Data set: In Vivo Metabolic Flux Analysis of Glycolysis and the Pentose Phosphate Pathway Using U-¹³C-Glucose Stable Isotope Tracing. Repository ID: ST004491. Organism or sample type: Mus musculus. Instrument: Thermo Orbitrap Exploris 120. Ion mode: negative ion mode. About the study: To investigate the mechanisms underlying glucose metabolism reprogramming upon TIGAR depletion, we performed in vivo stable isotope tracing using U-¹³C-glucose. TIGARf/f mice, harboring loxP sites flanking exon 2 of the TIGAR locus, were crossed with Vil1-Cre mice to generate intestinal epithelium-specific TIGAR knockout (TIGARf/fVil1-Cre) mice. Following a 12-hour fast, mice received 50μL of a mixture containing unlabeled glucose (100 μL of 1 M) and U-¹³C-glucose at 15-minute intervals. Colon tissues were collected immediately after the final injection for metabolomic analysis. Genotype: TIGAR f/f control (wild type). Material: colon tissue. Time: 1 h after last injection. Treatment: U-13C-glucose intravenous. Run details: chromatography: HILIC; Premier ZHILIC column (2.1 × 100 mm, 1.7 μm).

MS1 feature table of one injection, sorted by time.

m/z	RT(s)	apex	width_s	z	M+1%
403.2255	22	5.0e5	2	-	-
224.0279	22	1.1e6	3	-	-
319.2643	22	1.0e6	4	-	-
70.3124	22	8.6e5	2	-	-
726.5442	22	8.5e5	2	-	-
76.3123	22	8.0e5	3	-	-
606.9086	22	6.9e5	3	-	-
75.8085	22	6.5e5	3	-	-
155.0269	23	1.4e6	2	-	-
764.5231	23	1.4e6	4	1	53
291.2329	23	1.2e6	3	-	-
260.2465	23	1.2e6	3	-	-
775.5485	23	8.4e5	2	-	-
788.5234	23	8.1e5	4	-	-
353.3060	23	6.3e5	2	-	-
831.3081	23	4.0e5	2	-	-
297.1532	23	1.3e6	2	-	-
738.5074	23	1.3e6	2	-	-
390.2682	23	1.1e6	3	-	-
112.0517	23	1.1e6	4	-	-
762.5075	23	1.1e6	4	1	65
770.5084	23	1.0e6	4	-	-
300.2625	23	9.8e5	4	-	-
379.2255	23	9.2e5	6	-	-
347.2592	23	9.2e5	2	-	-
285.2499	23	8.9e5	3	-	-
355.3218	23	8.0e5	3	-	-
293.2486	23	1.3e6	4	-	-
720.4973	23	1.0e6	4	-	-
335.1107	23	8.9e5	1	-	-
256.2319	23	8.5e5	2	-	-
70.3125	23	7.6e5	2	-	-
437.2673	23	7.5e5	2	-	-
168.9894	23	7.5e5	32	-	-
463.2828	23	6.7e5	2	-	-
384.9715	23	6.6e5	3	-	-
870.6177	23	5.3e5	5	-	-
388.2529	23	1.3e6	3	-	-
449.2672	23	1.3e6	4	-	-
249.1497	23	1.1e6	2	-	-
790.5392	23	9.9e5	4	-	-
437.3036	24	1.4e6	2	-	-
451.2829	24	1.0e6	2	-	-
519.3203	24	9.6e5	2	-	-
850.5971	24	4.6e5	2	-	-
299.2017	24	1.5e6	2	-	-
299.0265	24	1.5e6	2	-	-
363.2517	24	1.1e6	6	-	-
740.5232	24	7.3e5	3	-	-
606.9174	24	6.5e5	5	-	-
434.2373	24	6.4e5	1	-	-
471.2516	24	5.6e5	2	-	-
767.5424	24	1.0e6	1	-	-
323.2591	24	6.0e5	3	-	-
410.2373	24	5.4e5	2	-	-
386.2372	24	4.9e5	2	-	-
239.2017	24	1.5e6	2	-	-
343.2278	24	1.0e6	2	-	-
517.3046	24	8.3e5	2	-	-
434.2758	24	5.8e5	2	-	-
226.1893	24	4.8e5	2	-	-
270.2519	24	4.3e5	3	-	-
362.2370	25	1.1e6	4	-	-
135.0452	25	9.9e5	2	-	-
337.2362	25	7.5e5	4	-	-
234.9837	25	7.1e5	2	-	-
303.2468	25	5.3e5	2	-	-
759.5661	25	4.3e5	4	-	-
237.1859	25	3.7e5	3	-	-
385.2359	25	7.0e5	3	-	-
631.3447	25	5.6e5	3	-	-
632.3575	25	5.3e5	2	-	-
762.5848	25	5.4e5	2	-	-
792.5730	25	5.2e5	3	-	-
311.2591	25	3.6e5	2	-	-
892.6075	25	3.6e5	2	-	-
195.1390	26	7.5e5	2	-	-
508.3046	26	7.4e5	4	-	-
239.1289	26	6.9e5	1	-	-
839.5637	26	6.4e5	5	-	-
377.0699	26	5.0e5	1	-	-
307.2278	26	4.9e5	2	-	-
556.3045	26	9.7e5	5	-	-
285.2435	26	8.0e5	4	-	-
255.1967	26	5.0e5	3	-	-
235.1703	26	4.7e5	2	-	-
257.2122	26	3.4e5	4	-	-
331.2566	26	2.1e5	2	-	-
121.0295	26	1.4e6	1	-	-
761.5814	26	1.2e6	5	-	-
272.2312	26	1.0e6	4	-	-
211.1703	26	7.3e5	2	-	-
293.2122	26	6.0e5	4	-	-
554.2893	26	4.9e5	5	1	44
277.1445	26	4.4e5	4	-	-
283.2279	26	3.9e5	2	-	-
751.5476	26	3.7e5	2	-	-
249.1530	26	1.5e6	2	1	14
281.2404	26	1.5e6	1	-	-
630.3413	26	1.3e6	4	-	-
138.0197	26	1.1e6	1	-	-
837.5467	26	4.5e5	5	-	-
530.2783	26	3.5e5	1	-	-
802.5603	26	2.0e5	4	-	-
812.5451	27	1.1e6	5	-	-
811.5323	27	1.0e6	5	-	-
453.3009	27	5.8e5	3	-	-
313.1809	27	2.5e5	2	-	-
909.5494	27	2.5e5	4	-	-
606.9122	27	2.3e5	8	-	-
185.1546	27	1.5e6	1	-	-
281.2124	27	1.1e6	3	1	25
197.1547	27	9.0e5	4	1	16
280.1999	27	8.1e5	4	-	-
636.4247	27	6.0e5	4	-	-
277.1809	27	5.5e5	2	-	-
311.2228	27	4.1e5	5	-	-
882.5249	27	3.7e5	3	-	-
634.4088	27	3.6e5	4	-	-
359.2228	27	2.4e5	2	-	-
832.5132	27	2.3e5	4	-	-
827.6002	27	2.1e5	3	-	-
439.3068	27	1.8e5	2	-	-
261.1861	27	1.7e5	2	-	-
778.5970	27	1.7e5	2	-	-
136.8917	27	7.6e5	7	-	-
267.1966	27	5.6e5	3	-	-
559.3045	27	4.5e5	4	-	-
558.3335	27	3.2e5	2	-	-
323.1865	27	2.6e5	3	-	-
135.8948	27	2.3e5	7	-	-
828.6105	27	2.2e5	3	-	-
530.2891	27	8.7e5	5	1	46
305.2396	27	8.5e5	1	-	-
813.5481	27	5.2e5	5	-	-
610.4091	27	3.9e5	5	-	-
229.1809	27	3.8e5	4	-	-
187.0877	27	3.7e5	2	-	-
214.1449	27	3.5e5	2	-	-
214.0986	27	3.2e5	1	-	-
421.2361	27	3.1e5	3	-	-
248.1326	27	2.1e5	2	-	-
509.1977	27	2.0e5	3	-	-
632.3933	27	2.0e5	5	-	-
433.3324	27	1.8e5	2	-	-
789.5482	28	9.3e5	6	-	-
485.3271	28	4.4e5	5	-	-
183.0047	28	4.0e5	2	-	-
235.1373	28	4.0e5	2	-	-
328.2129	28	3.5e5	2	-	-
664.3808	28	2.5e5	2	-	-
98.3951	28	1.9e5	4	-	-
255.1239	28	1.8e5	3	-	-
241.1809	28	1.5e6	3	1	23
456.3200	28	9.7e5	4	-	-
786.5290	28	9.1e5	6	-	-
883.5340	28	9.0e5	6	1	65
628.1984	28	3.2e5	4	-	-
131.0714	28	2.4e5	3	-	-
784.5133	28	2.2e5	5	-	-
310.1741	28	1.8e5	2	-	-
855.5025	28	1.8e5	1	-	-
608.3936	28	1.5e6	6	1	37
557.2893	28	8.4e5	4	1	43
243.1966	28	6.6e5	4	-	-
183.1390	28	5.6e5	3	-	-
585.3518	28	5.5e5	4	1	46
162.9824	28	4.8e5	1	-	-
504.2735	28	4.2e5	4	-	-
881.5183	28	3.6e5	4	-	-
441.3011	28	3.1e5	4	-	-
859.5341	28	1.4e6	5	-	-
606.3778	28	9.8e5	7	1	39
225.0076	28	9.6e5	2	-	-
509.3443	28	8.7e5	5	1	21
861.5497	28	6.5e5	5	1	51
833.5185	28	6.3e5	5	-	-
315.2542	28	6.3e5	3	1	20
199.0070	28	5.6e5	1	-	-
375.2904	28	5.0e5	4	-	-
93.0094	28	4.3e5	1	-	-
135.0452	28	4.2e5	1	-	-
209.0676	28	2.9e5	1	-	-
630.3776	28	2.6e5	5	-	-
512.3078	28	2.5e5	3	-	-
151.0401	28	2.1e5	1	-	-
265.0749	28	1.7e5	5	-	-
221.1547	29	1.1e6	3	1	17
888.5691	29	6.9e5	6	-	-
230.9969	29	5.9e5	2	-	-
309.1706	29	5.7e5	3	-	-
469.2960	29	5.6e5	4	1	40
564.3671	29	4.9e5	5	-	-
566.3661	29	4.7e5	5	-	-
227.1653	29	4.6e5	3	-	-
787.5325	29	4.4e5	6	-	-
804.6122	29	2.9e5	3	1	48
379.2489	29	2.7e5	3	-	-
435.2518	29	2.6e5	8	-	-
535.3043	29	2.3e5	3	-	-
